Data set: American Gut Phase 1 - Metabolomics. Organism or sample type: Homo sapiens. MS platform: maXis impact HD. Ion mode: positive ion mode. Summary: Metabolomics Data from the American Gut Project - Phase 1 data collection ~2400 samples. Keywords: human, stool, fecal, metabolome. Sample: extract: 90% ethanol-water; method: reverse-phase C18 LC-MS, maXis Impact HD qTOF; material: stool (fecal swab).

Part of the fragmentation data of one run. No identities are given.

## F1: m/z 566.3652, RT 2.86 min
564.3588 100; 547.3325 72; 133.0853 42; 89.0592 37; 177.1114 18; 548.3362 17; 549.3399 5; 566.3680 5;
221.1377 4; 87.0440 4; 265.1631 3; 134.0884 3; 131.0690 3; 353.2168 2

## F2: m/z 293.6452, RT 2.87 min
271.1294 100; 277.0959 49; 249.1175 39; 233.0686 34; 251.0780 33; 205.0907 29; 207.0534 29; 161.0634 27;
196.0880 26; 189.0406 23; 163.0266 21; 89.0596 17; 181.0402 16; 145.0158 14; 218.0976 13; 272.1304 12;
273.1259 11; 166.0878 10; 227.0976 9; 183.0796 8; 152.0654 7; 240.1127 7; 174.0711 6; 187.0292 6;
225.0634 6; 208.0641 5; 226.1008 5; 135.1144 4

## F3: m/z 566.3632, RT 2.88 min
564.3593 100; 547.3333 69; 89.0594 41; 133.0852 38; 548.3339 16; 177.1116 14; 566.3625 5; 549.3406 4;
221.1375 3; 134.0890 3; 265.1621 3; 87.0435 3; 309.1916 2

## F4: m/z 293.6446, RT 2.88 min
271.1303 100; 277.0953 78; 251.0810 65; 161.0654 42; 189.0426 41; 207.0540 36; 183.0768 26; 233.0742 26;
163.0270 25; 196.0843 24; 249.1181 24; 227.1011 17; 240.1111 16; 218.0948 15; 205.0872 14; 139.0516 11;
145.0137 11; 160.0567 10; 225.0630 9; 188.9981 9; 278.0956 9; 221.0722 8; 259.0909 8; 227.0715 7;
116.0328 7; 163.0774 7; 175.0063 7; 201.1664 7

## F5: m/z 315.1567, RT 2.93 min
315.1547 100; 293.1462 11; 207.0523 9; 251.0769 6; 277.0955 6; 271.1321 6; 163.0288 5; 233.0696 5;
89.0587 5; 145.0152 4; 161.0640 4; 189.0469 3; 205.0921 3; 188.1000 3; 139.0486 3; 227.1020 3;
307.6768 3; 295.1051 3; 303.1128 2; 284.1357 2; 87.0423 2; 152.0610 2; 175.0795 2; 177.1060 2;
215.0555 2; 162.8681 2; 218.0959 2; 255.2302 2

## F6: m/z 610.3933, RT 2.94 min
608.3851 100; 591.3599 50; 133.0852 32; 89.0595 31; 177.1113 16; 592.3629 12; 610.3888 5; 87.0439 5;
221.1367 4; 131.0697 3; 593.3627 3; 309.1930 2; 265.1631 2

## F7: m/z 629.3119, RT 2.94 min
629.3161 100; 627.3198 41; 583.2909 2; 315.1558 2; 109.0986 2; 353.0544 1; 355.1187 1; 293.1391 1;
525.2867 1; 577.2501 1; 601.1172 1; 451.1325 1; 254.9983 1; 207.0554 1; 371.0880 1; 483.1227 1;
213.1148 1; 334.1315 1; 471.7862 1; 431.9592 1; 89.0602 1; 407.0231 1; 314.1772 1; 431.0540 1;
457.1402 1; 495.2376 1; 577.3442 1; 208.0546 1

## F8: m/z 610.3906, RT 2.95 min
608.3851 100; 591.3586 46; 89.0593 36; 133.0851 34; 177.1115 13; 592.3623 12; 610.3907 6; 221.1381 3;
593.3618 3; 87.0434 3; 134.0890 2; 353.2160 2

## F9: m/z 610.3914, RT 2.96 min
608.3846 100; 591.3581 48; 89.0593 32; 133.0851 32; 592.3614 14; 177.1114 11; 610.3904 6; 87.0441 4;
221.1369 3; 593.3600 3; 134.0864 2; 265.1646 2; 131.0707 2; 547.3282 2

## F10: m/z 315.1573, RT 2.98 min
315.1544 100; 233.0698 23; 277.0949 15; 133.0842 15; 196.0837 11; 293.1398 8; 89.0572 8; 145.0179 8;
240.1112 7; 207.0495 7; 279.2390 7; 251.0786 7; 271.1276 6; 249.1171 6; 163.0278 6; 236.0841 6;
173.0695 5; 262.1236 5; 199.1204 5; 115.9788 4; 183.0765 4; 188.0871 4; 188.1027 4; 159.1130 4;
291.0482 4; 144.0756 4; 210.1182 4; 259.0786 4

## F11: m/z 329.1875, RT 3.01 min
89.0594 100; 133.0849 40; 166.0898 35; 177.1134 25; 188.1021 16; 144.0736 14; 210.1179 11; 221.1341 10;
265.1571 6; 91.0559 6; 217.1007 5; 298.3509 4; 255.0385 4; 151.0648 4; 102.0657 4; 131.0723 3;
175.0951 3; 319.2023 3; 232.1323 3; 123.1231 3; 163.0706 3; 178.0921 3; 248.1167 3; 134.0878 3;
229.1151 3; 327.2054 3; 208.1301 3

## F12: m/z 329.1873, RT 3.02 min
89.0588 100; 133.0854 76; 144.0767 58; 166.0889 52; 188.1031 37; 177.1108 35; 210.1184 16; 221.1373 13;
90.0607 12; 232.1274 11; 283.1765 11; 217.1054 7; 134.0910 7; 135.0978 7; 287.1365 6; 103.0400 6;
178.1175 5; 214.9783 5; 309.1723 5; 244.1395 5; 292.0122 5; 307.6871 5; 136.1095 4; 132.9682 4;
305.1475 4; 142.9962 4; 102.0692 4; 107.0521 4

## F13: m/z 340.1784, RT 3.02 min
340.1779 100; 338.1703 4; 89.0598 4; 133.0856 2; 188.1093 2; 243.1109 1; 338.6764 1; 211.0490 1;
294.1441 1; 186.0597 1; 221.1403 1; 166.0915 1; 193.0455 1; 198.0838 1; 177.1101 1; 101.0558 1;
144.0793 1; 337.1634 1; 189.0459 1; 111.1134 1; 337.6679 1; 225.0626 1; 303.1115 1

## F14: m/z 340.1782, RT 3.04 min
340.1775 100; 338.1699 7; 133.0812 3; 144.0690 2; 337.6519 2; 155.0706 2; 338.3275 1; 308.6846 1;
188.0968 1; 309.0876 1; 89.0569 1; 153.0640 1; 337.6795 1; 239.1494 1; 90.0612 1; 167.0180 1;
181.0796 1; 253.1320 1; 338.6742 1; 111.0390 1; 164.1020 1; 167.0926 1; 168.9994 1; 331.1759 1;
219.1009 1; 87.0510 1

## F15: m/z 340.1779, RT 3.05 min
340.1795 100; 133.0844 6; 189.0474 5; 150.9910 4; 112.0496 3; 205.0488 3; 81.0735 3; 187.0764 3;
294.8834 3; 338.1765 3; 272.1063 2; 274.8808 2; 324.9831 2; 329.9245 2; 164.0730 2; 210.9227 2;
327.1914 2; 323.1162 2; 90.0618 2; 204.1388 2; 276.1938 2; 155.0597 2; 234.0670 2; 245.0152 2;
171.0323 2

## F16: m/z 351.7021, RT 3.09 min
89.0590 100; 133.0849 67; 144.0775 63; 166.0903 51; 177.1112 40; 188.1043 31; 210.1156 18; 221.1402 12;
232.1317 10; 173.0788 7; 167.0897 5; 259.1216 5; 331.1648 5; 107.0702 5; 87.0430 4; 222.1457 4;
254.1406 4; 90.0619 3; 95.0881 3; 253.1030 3; 151.0930 3; 134.0916 3; 219.1228 3; 131.0679 3;
175.0972 3; 283.1721 3; 215.0898 3; 223.1441 3

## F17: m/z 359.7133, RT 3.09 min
89.0600 100; 133.0857 84; 337.1672 45; 188.1045 42; 351.1993 41; 144.0751 38; 177.1117 33; 166.0923 28;
232.1326 28; 207.0577 28; 277.0965 22; 337.6743 20; 315.1516 19; 251.0808 19; 189.0417 18; 196.0869 18;
210.1158 17; 233.0697 13; 205.0938 13; 145.0157 11; 134.0929 11; 218.1024 10; 249.1134 10; 183.0786 9;
262.1255 9; 163.0306 9; 254.1415 8; 295.1118 8

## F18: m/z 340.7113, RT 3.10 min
89.0589 100; 133.0858 67; 155.0988 29; 177.1113 28; 102.0672 21; 124.0803 19; 80.0538 11; 164.1044 7;
111.0757 7; 90.0620 6; 221.1372 6; 87.0435 5; 199.1244 4; 146.0948 4; 134.0942 3; 265.1609 3;
339.1659 3; 175.0934 3; 178.1117 2; 88.0496 2

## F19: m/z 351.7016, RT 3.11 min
89.0586 100; 166.0910 93; 133.0849 81; 144.0771 69; 177.1127 32; 210.1158 30; 166.0705 18; 232.1276 15;
87.0487 14; 188.0994 12; 119.0889 12; 283.1796 11; 129.0325 11; 165.0800 9; 230.0948 8; 87.0292 7;
131.0246 7; 303.1379 6; 347.1620 6; 350.1555 6; 151.0066 6; 192.1128 6; 268.0661 5; 173.0839 5;
227.1926 5; 331.1823 5; 261.1303 5; 248.9692 5

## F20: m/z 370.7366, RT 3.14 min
89.0590 100; 133.0851 94; 177.1116 50; 155.0998 21; 166.0882 19; 221.1388 19; 102.0669 19; 144.0748 17;
199.1227 15; 362.2213 15; 124.0795 13; 210.1162 12; 80.0536 10; 369.1789 10; 188.1024 8; 243.1543 7;
131.0713 7; 90.0621 6; 327.2000 5; 146.0945 5; 175.0951 5; 309.1920 5; 265.1656 5; 232.1246 4;
340.2110 4; 362.7218 3; 255.1712 3; 87.0446 3

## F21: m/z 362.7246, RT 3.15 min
133.0851 100; 89.0595 87; 177.1114 41; 155.0982 25; 80.0541 24; 102.0663 22; 124.0811 16; 146.0937 12;
199.1259 10; 221.1370 8; 111.0720 7; 164.1023 5; 168.1063 5; 87.0435 4; 90.0629 4; 131.0704 4;
134.0891 3; 91.0758 2; 208.1294 2; 175.1002 2; 142.0900 2; 178.1119 2

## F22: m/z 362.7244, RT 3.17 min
133.0850 100; 89.0591 94; 177.1112 39; 155.0984 32; 102.0662 22; 124.0788 15; 80.0540 11; 134.0901 8;
221.1356 7; 199.1219 6; 103.0687 6; 175.0995 6; 142.0923 4; 131.0671 3; 111.0753 3; 107.0719 3;
90.0547 3; 146.0968 3; 328.2127 3; 132.1701 3; 106.8860 2; 354.2246 2; 260.2715 2; 91.0761 2;
125.0833 2; 135.0899 2; 169.1000 2; 179.0366 2

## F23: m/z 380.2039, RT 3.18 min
89.0598 100; 166.0884 46; 103.0377 45; 144.0769 42; 133.0858 31; 188.1027 27; 232.1320 21; 235.1228 17;
210.1153 17; 199.1253 15; 261.1329 15; 173.0802 14; 177.1185 14; 195.0939 14; 131.0701 14; 217.1106 12;
218.1034 12; 221.1351 12; 103.0734 11; 154.8035 10; 366.9885 9; 145.0522 9; 309.1834 9; 162.0913 9;
207.0514 9; 254.1395 9; 90.0611 8; 251.0846 8

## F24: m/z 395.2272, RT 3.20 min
89.0593 100; 133.0856 90; 177.1116 49; 166.0891 48; 144.0763 48; 188.1044 28; 210.1166 22; 232.1305 12;
87.0427 11; 90.0626 10; 102.0675 9; 221.1344 9; 384.2322 9; 155.0971 8; 178.1156 8; 395.2230 7;
265.1636 6; 222.1415 5; 124.0801 5; 80.0543 5; 393.2081 4; 131.0674 4; 113.0608 4; 254.1379 4;
239.1487 4; 199.1221 3; 303.1428 3; 134.0891 3

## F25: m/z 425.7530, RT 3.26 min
89.0585 100; 133.0850 98; 417.2422 79; 188.1031 62; 166.0899 57; 232.1292 45; 144.0763 37; 210.1161 36;
177.1125 31; 254.1396 24; 417.7448 17; 406.2495 16; 276.1540 14; 265.1610 12; 217.1060 11; 239.1180 10;
87.0420 9; 221.1333 9; 395.2235 9; 103.0387 9; 131.0727 8; 418.2412 8; 173.0773 7; 178.1162 7;
261.1329 7; 406.7452 7; 80.0541 6; 233.1374 6

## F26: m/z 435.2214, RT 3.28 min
435.2186 100; 89.0597 30; 177.1096 27; 133.0857 22; 103.0364 14; 199.1222 9; 261.1336 9; 210.1156 7;
221.1371 7; 188.1036 6; 80.0545 6; 432.6918 5; 319.1345 5; 395.2312 4; 419.2586 4; 424.2262 4;
283.1703 4; 174.0811 4; 183.0608 4; 204.9673 4; 239.1170 4; 433.2125 4; 235.1078 4; 246.1357 4;
123.0668 4; 151.0651 4; 107.0748 4; 140.0383 4

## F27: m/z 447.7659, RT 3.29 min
89.0592 100; 133.0858 82; 439.2538 58; 166.0902 40; 188.1046 36; 439.7597 26; 232.1298 24; 144.0788 21;
177.1109 20; 210.1190 19; 254.1412 12; 87.0394 10; 221.1371 8; 309.1884 8; 428.2697 8; 189.0424 8;
419.2248 7; 134.0892 7; 207.0530 7; 243.1468 7; 425.2176 7; 199.1257 7; 80.0552 7; 276.1581 7;
440.2569 6; 261.1267 6; 233.0714 6; 298.1757 6

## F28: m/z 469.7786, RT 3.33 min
89.0593 100; 133.0849 78; 461.2665 63; 177.1113 47; 188.1030 42; 166.0891 34; 210.1183 28; 461.7666 24;
232.1297 19; 221.1385 18; 450.2757 18; 458.7878 15; 144.0779 14; 276.1544 11; 199.1242 11; 298.1731 11;
254.1444 10; 122.0635 10; 134.0861 10; 462.2653 9; 251.0767 7; 274.1786 7; 459.7940 7; 87.0397 7;
207.0479 7; 161.0684 6; 221.1653 6; 146.0972 6

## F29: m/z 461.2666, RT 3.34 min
89.0593 100; 133.0850 71; 166.0897 39; 177.1120 35; 188.1039 30; 221.1387 23; 144.0764 22; 210.1164 16;
232.1288 14; 199.1253 9; 265.1617 9; 155.0970 8; 87.0422 8; 102.0666 7; 80.0549 7; 450.2793 5;
461.2697 5; 254.1395 5; 178.1138 5; 243.1527 5; 124.0800 5; 276.1541 4; 450.7785 4; 131.0684 4;
175.0977 4; 134.0905 3; 451.2897 3; 239.1481 3

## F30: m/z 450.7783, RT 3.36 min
133.0853 100; 89.0592 85; 177.1115 76; 221.1393 29; 155.0970 19; 199.1250 18; 102.0660 17; 124.0813 16;
80.0531 16; 134.0888 10; 243.1479 9; 146.0929 7; 131.0667 7; 87.0457 6; 164.1064 6; 265.1685 6;
133.0575 5; 103.0741 5; 117.0879 4; 173.0823 4; 178.1095 4; 90.0621 4; 159.0975 4; 245.1431 4;
283.1759 4; 307.1703 4; 107.0724 3; 111.0645 3

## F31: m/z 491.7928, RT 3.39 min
133.0849 100; 89.0595 97; 483.2802 49; 210.1171 37; 177.1092 36; 166.0888 29; 254.1423 27; 232.1294 24;
483.7788 24; 144.0773 20; 221.1375 12; 188.1023 12; 480.8070 11; 276.1555 11; 481.3061 9; 117.0909 9;
87.0427 8; 155.0974 7; 207.0530 6; 102.0659 5; 472.7940 5; 461.2560 5; 484.2854 5; 240.1149 5;
239.1184 5; 218.1047 5; 222.1393 4; 481.8072 4

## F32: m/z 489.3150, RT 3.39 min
133.0855 100; 89.0592 93; 177.1122 44; 483.2775 37; 210.1161 26; 480.8044 25; 232.1320 25; 188.1033 23;
487.2424 19; 124.0804 19; 221.1373 18; 166.0904 17; 487.7697 16; 483.7833 13; 481.3118 13; 251.0807 13;
287.1768 13; 276.1512 12; 144.0732 12; 298.1686 11; 233.0756 11; 102.0683 9; 472.2848 9; 469.2432 8;
254.1476 8; 303.1406 8; 87.0415 8; 277.0943 7

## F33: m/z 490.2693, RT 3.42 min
133.0847 100; 89.0590 93; 177.1131 47; 103.0377 25; 265.1618 15; 210.1149 14; 87.0421 14; 483.2782 13;
155.0985 13; 199.1245 13; 217.1043 13; 124.0783 13; 195.0908 11; 221.1373 11; 80.0559 10; 254.1354 9;
483.7888 8; 102.0639 8; 131.0693 8; 188.1018 8; 134.0903 8; 243.1494 8; 166.0858 7; 144.0725 7;
178.1170 7; 276.1516 6; 207.0533 6; 232.1252 6

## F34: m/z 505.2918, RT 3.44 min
89.0593 100; 133.0846 91; 177.1102 47; 166.0898 41; 188.1030 38; 144.0770 33; 221.1378 32; 232.1290 21;
210.1156 17; 155.0985 16; 254.1405 13; 199.1229 11; 243.1527 9; 80.0560 7; 134.0888 6; 178.1179 6;
494.2961 6; 131.0692 6; 283.1802 6; 124.0801 5; 309.1921 5; 117.0900 5; 243.1213 5; 87.0425 5;
90.0623 4; 265.1601 4; 331.1693 4; 494.8020 4

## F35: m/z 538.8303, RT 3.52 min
133.0852 100; 89.0589 87; 177.1123 59; 155.0980 33; 199.1243 28; 221.1396 25; 124.0801 21; 80.0542 16;
243.1511 13; 87.0420 11; 134.0872 10; 102.0646 8; 175.0978 7; 265.1635 6; 117.0899 5; 111.0723 5;
327.2040 4; 309.1874 4; 441.2714 4; 232.1286 4; 113.0583 3; 208.1325 3; 90.0624 3; 188.1012 3;
287.1747 3; 91.0751 3; 157.0845 3; 307.1700 3

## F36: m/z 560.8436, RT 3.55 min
133.0856 100; 89.0592 71; 177.1114 65; 221.1395 29; 199.1244 27; 243.1515 19; 155.0986 18; 124.0820 15;
134.0881 12; 102.0673 11; 146.0934 11; 87.0422 10; 80.0534 10; 265.1638 10; 131.0693 9; 117.0896 7;
178.1146 7; 353.2186 5; 175.0964 4; 219.1186 4; 309.1881 3; 166.0884 3; 327.1936 3; 90.0652 3;
441.2699 2; 107.0713 2; 168.1074 2; 111.0707 2

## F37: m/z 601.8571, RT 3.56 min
601.8589 100; 133.0856 81; 89.0589 71; 593.3473 45; 177.1113 33; 593.8498 32; 144.0770 23; 166.0932 19;
210.1144 17; 590.8735 17; 232.1288 16; 276.1540 15; 599.8798 15; 221.1398 14; 594.3514 14; 599.3840 11;
188.1034 10; 591.8675 9; 254.1400 8; 80.0560 7; 134.0882 7; 298.1645 7; 87.0428 7; 595.3298 7;
591.3720 7; 155.1008 6; 265.1593 6; 283.1744 5

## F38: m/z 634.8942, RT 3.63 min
89.0584 100; 133.0852 85; 177.1105 47; 633.3441 30; 221.1381 19; 188.1028 18; 144.0770 17; 232.1287 16;
254.1425 16; 166.0893 15; 634.8911 15; 210.1167 11; 134.0879 10; 243.1491 9; 265.1649 8; 276.1556 7;
87.0439 7; 199.1254 7; 173.0793 6; 239.1486 6; 124.0816 6; 175.0959 5; 155.0977 5; 371.2305 4;
80.0568 4; 219.1209 4; 626.3735 4; 102.0666 4

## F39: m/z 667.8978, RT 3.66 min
667.8989 100; 89.0593 60; 133.0854 41; 665.4260 31; 665.9236 26; 177.1113 24; 659.3849 24; 144.0790 16;
659.8926 12; 221.1373 12; 657.9030 10; 188.1030 10; 232.1289 10; 155.1011 10; 178.1146 9; 660.3914 8;
166.0863 7; 656.9158 6; 339.7146 5; 331.1891 5; 320.1751 5; 657.4100 5; 660.8837 5; 415.2518 5;
146.0935 5; 254.1414 5; 159.1111 5; 117.0900 4

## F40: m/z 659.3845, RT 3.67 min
89.0590 100; 133.0853 96; 177.1114 69; 221.1400 37; 87.0449 25; 166.0876 20; 232.1271 18; 188.1037 17;
659.3865 15; 254.1471 15; 210.1176 13; 276.1543 13; 155.0966 12; 657.4070 12; 243.1538 10; 309.1908 10;
134.0896 10; 364.2116 9; 397.2425 9; 656.8642 9; 144.0739 8; 656.9006 8; 219.1226 7; 435.2213 7;
648.8994 6; 656.3553 6; 90.0659 6; 102.0675 5

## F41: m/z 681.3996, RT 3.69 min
89.0580 100; 133.0854 99; 177.1113 74; 678.9197 39; 232.1270 36; 210.1170 35; 188.1043 29; 679.4305 23;
677.8730 23; 221.1375 21; 254.1426 20; 276.1585 19; 681.3958 18; 155.0972 18; 199.1269 18; 678.3745 17;
274.1849 13; 265.1629 12; 243.1477 11; 131.0704 10; 124.0797 10; 117.0888 10; 134.0880 9; 298.1657 9;
679.3648 9; 309.1971 8; 90.0656 8; 178.1186 8

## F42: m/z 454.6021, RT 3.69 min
89.0588 100; 133.0846 92; 177.1117 70; 124.0803 37; 144.0773 29; 199.1245 22; 155.1005 21; 146.0945 21;
210.1141 19; 166.0942 18; 102.0682 17; 221.1396 13; 283.1781 11; 188.1055 11; 87.0421 10; 80.0567 9;
393.2084 9; 243.1508 8; 111.0734 7; 175.0971 7; 193.1171 6; 215.1313 6; 222.1352 6; 309.2007 6;
353.2091 6; 134.0880 6; 116.0351 5; 117.0905 5

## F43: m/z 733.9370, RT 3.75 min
733.9380 100; 89.0597 73; 133.0851 61; 731.4550 32; 731.9756 29; 177.1129 29; 144.0792 27; 221.1366 23;
166.0923 21; 254.1455 17; 725.9401 14; 297.1530 12; 427.7440 12; 525.2938 12; 353.2357 11; 91.0564 11;
146.0983 11; 523.2770 11; 344.2235 11; 555.1842 10; 230.1463 10; 471.0493 10; 111.0716 10; 432.2683 10;
135.0990 10; 444.2006 10; 637.3171 10; 722.9490 10

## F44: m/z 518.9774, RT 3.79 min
133.0853 100; 89.0595 77; 177.1126 70; 221.1377 39; 188.1026 27; 166.0903 26; 144.0781 25; 124.0823 19;
232.1279 18; 155.1006 18; 254.1452 16; 146.0923 12; 210.1180 11; 134.0884 10; 243.1519 9; 178.1176 8;
207.1092 8; 320.1889 8; 199.1253 8; 280.1553 8; 90.0622 7; 173.0738 7; 196.0983 7; 240.1081 6;
276.1494 6; 193.1121 6; 239.1478 6; 256.1689 6

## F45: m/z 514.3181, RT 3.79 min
133.0855 100; 89.0584 98; 177.1127 55; 215.1279 32; 188.1024 31; 221.1361 29; 155.0992 21; 102.0669 20;
199.1268 19; 124.0809 16; 80.0543 15; 144.0752 14; 134.0889 13; 131.0695 12; 166.0856 11; 87.0433 10;
514.3181 10; 243.1483 10; 259.1552 9; 168.1061 9; 265.1663 8; 511.2851 8; 210.1184 7; 479.2928 7;
219.1221 6; 216.1260 6; 300.8531 5; 283.1736 5

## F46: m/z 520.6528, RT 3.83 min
89.0594 100; 133.0858 70; 177.1128 40; 155.1004 40; 146.0925 25; 80.0544 22; 199.1225 18; 124.0799 17;
221.1398 15; 102.0664 14; 168.1069 9; 265.1661 8; 131.0676 7; 479.1984 7; 415.2576 7; 441.2126 7;
188.1038 6; 365.1557 6; 190.1154 6; 243.1504 5; 173.0796 5; 210.1202 5; 207.0540 5; 283.1718 5;
309.1850 4; 111.0713 4; 169.1068 4; 222.1393 4

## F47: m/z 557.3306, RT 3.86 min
89.0591 100; 133.0858 78; 177.1103 52; 166.0898 29; 221.1389 27; 87.0429 23; 102.0689 23; 215.1280 21;
265.1627 18; 243.1513 18; 124.0795 17; 155.0982 17; 210.1177 16; 199.1259 16; 188.0989 13; 555.3069 10;
168.1080 7; 190.1168 7; 80.0569 6; 283.1694 6; 232.1315 6; 178.1089 6; 146.0927 5; 298.1718 5;
93.0841 5; 353.2173 5; 555.6396 5; 228.8044 5

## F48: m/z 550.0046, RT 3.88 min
133.0869 100; 89.0584 56; 177.1115 47; 155.1004 25; 124.0807 21; 188.1005 15; 175.0998 14; 265.1629 13;
166.0905 11; 221.1353 11; 131.0717 11; 87.0435 10; 168.1034 9; 80.0550 9; 102.0659 9; 178.1190 9;
199.1248 7; 547.3181 7; 146.0928 6; 309.1954 6; 548.2762 6; 177.1514 6; 266.1745 6; 372.0487 6;
309.0848 5; 547.2866 5; 441.7508 5; 221.0697 5

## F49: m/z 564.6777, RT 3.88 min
133.0851 100; 89.0586 95; 177.1121 87; 199.1252 42; 155.0983 41; 102.0671 38; 221.1395 38; 146.0942 34;
124.0805 28; 265.1622 22; 243.1528 15; 190.1187 11; 188.1034 11; 87.0427 11; 80.0543 9; 175.0957 9;
134.0867 9; 168.1078 9; 178.1171 9; 561.9772 6; 111.0711 6; 232.1302 5; 234.1469 5; 131.0665 5;
219.1233 5; 117.0901 5; 254.1392 5; 212.1363 5

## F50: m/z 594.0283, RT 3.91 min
133.0854 100; 89.0584 65; 177.1120 56; 221.1371 21; 87.0433 21; 102.0672 19; 199.1239 18; 155.0972 18;
146.0939 16; 131.0696 15; 124.0817 11; 188.1025 9; 134.0868 8; 591.2120 8; 166.0919 8; 190.1238 7;
309.1922 6; 210.1175 6; 168.1066 6; 117.0908 6; 243.1529 6; 397.2458 6; 265.1650 5; 111.0736 5;
144.0755 5; 353.2150 5; 254.1383 4; 232.1331 4

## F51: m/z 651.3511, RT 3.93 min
651.3550 100; 89.0602 11; 133.0867 8; 629.0135 6; 507.2684 5; 535.0594 5; 117.0907 5; 393.1079 5;
535.2230 5; 293.1212 4; 628.6938 4; 161.1238 4; 649.2861 4; 215.1280 4; 649.3771 4; 344.1418 4;
134.0617 4; 436.2548 4; 216.1092 3; 241.8195 3; 636.3361 3; 406.6687 3; 491.2731 3; 103.0405 3;
177.1094 3; 162.1166 3; 344.2079 3; 520.2656 3
